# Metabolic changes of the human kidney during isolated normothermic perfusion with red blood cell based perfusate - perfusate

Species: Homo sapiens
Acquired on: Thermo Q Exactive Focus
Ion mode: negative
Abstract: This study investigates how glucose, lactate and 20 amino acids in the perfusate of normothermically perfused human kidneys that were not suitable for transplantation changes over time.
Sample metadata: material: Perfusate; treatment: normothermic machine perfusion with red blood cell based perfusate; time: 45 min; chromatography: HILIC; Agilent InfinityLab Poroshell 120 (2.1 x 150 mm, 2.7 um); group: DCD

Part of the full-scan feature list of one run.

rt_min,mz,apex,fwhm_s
5.83,357.937,3.0e4,59
5.84,156.012,4.0e4,192
5.86,92.034,3.9e4,2
5.86,129.017,9.7e4,114
5.89,194.093,5.8e4,224
5.90,89.042,4.7e4,6
5.92,118.005,4.8e4,268
5.92,89.042,2.9e4,3
5.93,89.001,1.1e5,1
5.95,134.080,4.0e4,228
5.96,142.051,4.0e4,40
5.97,89.047,1.6e5,4
5.97,160.954,8.9e4,266
5.99,150.075,4.1e4,223
5.99,89.006,3.1e4,7
5.99,92.034,4.0e4,5
6.00,152.035,5.9e4,206
6.08,89.047,1.4e5,8
6.08,175.124,7.4e4,266
6.08,92.034,4.7e4,3
6.08,89.042,3.4e4,6
6.08,404.014,2.9e4,20
6.10,92.034,4.2e4,3
6.12,135.045,4.5e4,459
6.16,105.019,4.4e4,4
6.18,254.220,3.0e4,21
6.19,89.001,8.4e4,3
6.22,118.927,3.5e4,147
6.22,89.002,1.1e5,3
6.23,228.205,3.7e4,117
6.25,89.001,9.6e4,3
6.28,132.012,8.7e4,46
6.28,92.034,4.8e4,8
6.29,89.046,1.1e5,3
6.29,326.099,9.4e4,36
6.31,105.019,3.7e4,1
6.34,105.019,3.7e4,3
6.34,89.047,9.5e4,4
6.41,215.053,3.5e4,15
6.42,221.104,1.9e5,314
6.42,155.874,5.6e4,117
6.43,263.103,2.7e5,43
6.44,105.019,4.5e4,5
6.49,143.035,5.4e4,2
6.50,105.019,4.5e4,3
6.52,105.019,4.3e4,2
6.53,143.035,6.4e4,6
6.53,193.071,4.4e4,47
6.53,344.037,3.0e4,128
6.53,89.001,7.8e4,7
6.59,105.019,4.7e4,3
6.60,264.107,4.4e4,38
6.60,171.947,4.2e4,60
6.60,207.089,2.9e4,102
6.62,200.061,7.8e4,43
6.62,89.002,6.5e4,5
6.63,245.894,2.7e5,136
6.63,143.035,6.0e4,3
6.64,215.053,3.6e4,11
6.67,127.001,1.5e5,16
6.67,89.046,6.4e4,3
6.70,143.035,7.6e4,4
6.70,104.043,1.3e5,40
6.72,105.019,5.1e4,10
6.72,89.047,6.3e4,6
6.74,202.061,3.1e4,45
6.77,143.035,8.3e4,3
6.77,89.001,6.2e4,5
6.80,105.019,4.2e4,2
6.80,215.053,3.9e4,10
6.84,247.892,4.3e4,58
6.87,185.043,6.7e4,37
6.89,283.103,5.6e4,21
6.90,89.002,5.3e4,5
6.97,89.047,5.3e4,15
6.99,187.051,3.1e4,25
7.04,89.002,4.8e4,11
7.04,214.047,5.1e4,131
7.07,89.047,4.1e4,6
7.09,176.983,3.7e4,81
7.12,276.077,8.9e4,50
7.12,96.986,8.6e4,312
7.12,554.346,3.9e4,23
7.14,140.986,7.7e4,118
7.16,89.047,3.5e4,4
7.16,101.981,3.3e4,86
7.17,244.897,4.0e4,75
7.19,192.856,7.4e4,171
7.19,297.079,5.1e4,53
7.28,457.136,3.3e4,24
7.29,373.061,6.1e4,49
7.30,319.006,4.6e4,34
7.30,89.002,3.4e4,19
7.32,89.047,2.9e4,3
7.32,190.859,1.1e5,184
7.33,278.077,4.0e4,44
7.34,119.000,3.3e4,24
7.34,217.878,5.1e4,102
7.37,248.080,4.4e4,16
7.39,237.014,3.3e4,52
7.41,194.046,4.7e4,21
7.46,129.019,3.2e4,59
7.52,346.025,7.3e4,46
7.56,282.033,3.7e4,45
7.57,332.084,1.0e5,70
7.61,71.014,2.1e5,23
7.62,187.051,3.1e4,52
7.63,283.029,1.4e5,54
7.63,368.108,1.0e5,29
7.63,276.986,4.6e4,39
7.63,245.043,3.4e4,42
7.65,127.001,2.6e5,73
7.66,105.019,8.1e4,67
7.66,116.972,5.6e4,104
7.71,219.034,3.5e4,24
7.73,381.101,4.6e4,33
7.74,143.991,5.3e4,70
7.74,466.142,3.2e4,34
7.75,168.089,3.2e4,55
7.76,264.072,2.4e5,37
7.76,366.108,1.9e5,30
7.76,463.093,4.6e4,33
7.76,448.131,4.3e4,54
7.77,153.017,8.3e4,54
7.77,417.228,4.5e4,8
7.80,71.014,2.7e5,14
7.80,232.105,3.5e4,34
7.80,223.080,3.9e4,41
7.81,149.045,1.8e5,55
7.81,547.168,2.9e4,28
7.82,366.163,7.6e4,29
7.83,267.072,4.7e4,31
7.83,178.944,3.7e4,15
7.83,105.989,3.3e4,124
7.84,374.149,8.8e4,25
7.84,144.038,5.2e4,47
7.84,265.075,3.0e4,28
7.85,129.019,4.5e4,20
7.85,224.073,1.6e5,47
7.85,167.083,4.4e4,41
7.85,286.025,3.9e4,51
7.85,119.000,3.5e4,6
7.87,270.091,4.5e4,29
7.89,125.024,6.4e4,53
7.90,241.082,9.6e4,36
7.90,261.059,8.0e4,46
7.90,186.045,4.0e4,5
7.90,102.028,3.7e4,41
7.91,321.080,1.6e5,39
7.91,158.910,3.2e4,34
7.92,131.035,2.0e5,54
7.92,205.052,4.8e4,46
7.92,247.124,4.1e4,43
7.93,118.999,3.7e4,19
7.94,119.069,3.8e4,47
7.95,245.114,3.1e4,50
7.96,85.029,7.8e4,68
7.96,124.066,6.9e4,51
7.96,156.912,5.8e4,89
7.97,162.049,7.9e4,48
7.98,370.124,2.1e5,34
7.99,125.900,4.1e4,5
8.00,344.134,9.2e4,22
8.00,71.014,2.7e5,12
8.01,119.070,3.3e4,4
8.02,159.939,9.3e4,133
8.02,375.168,3.3e4,37
8.03,169.025,4.4e4,16
8.03,142.051,1.8e5,16
8.03,125.900,4.5e4,5
8.05,168.024,2.3e5,14
8.05,187.041,1.7e5,1
8.05,230.016,1.2e5,13
8.05,166.013,9.1e4,14
8.05,186.045,4.5e4,3
8.05,182.032,2.1e5,15
8.05,251.998,5.6e4,13
8.06,160.935,1.9e5,124
8.06,335.049,1.3e5,8
8.06,185.093,8.0e4,61
8.06,83.025,3.0e4,37
8.07,349.099,1.3e5,14
8.07,168.018,5.8e4,12
8.07,347.083,5.8e4,9
8.07,249.024,3.0e4,13
8.08,267.091,3.7e4,22
8.08,266.946,4.1e4,13
8.09,400.182,3.3e4,14
8.09,189.003,3.1e4,15
8.09,147.066,2.6e5,17
8.09,165.005,2.2e5,17
8.09,229.144,1.9e5,10
8.10,218.103,2.1e5,10
8.10,123.902,1.4e5,66
8.10,281.099,5.7e4,8
8.10,181.005,5.2e4,8
8.10,114.028,4.2e4,39
8.10,255.072,3.4e4,24
8.12,72.993,3.3e4,64
8.13,181.138,6.4e4,10
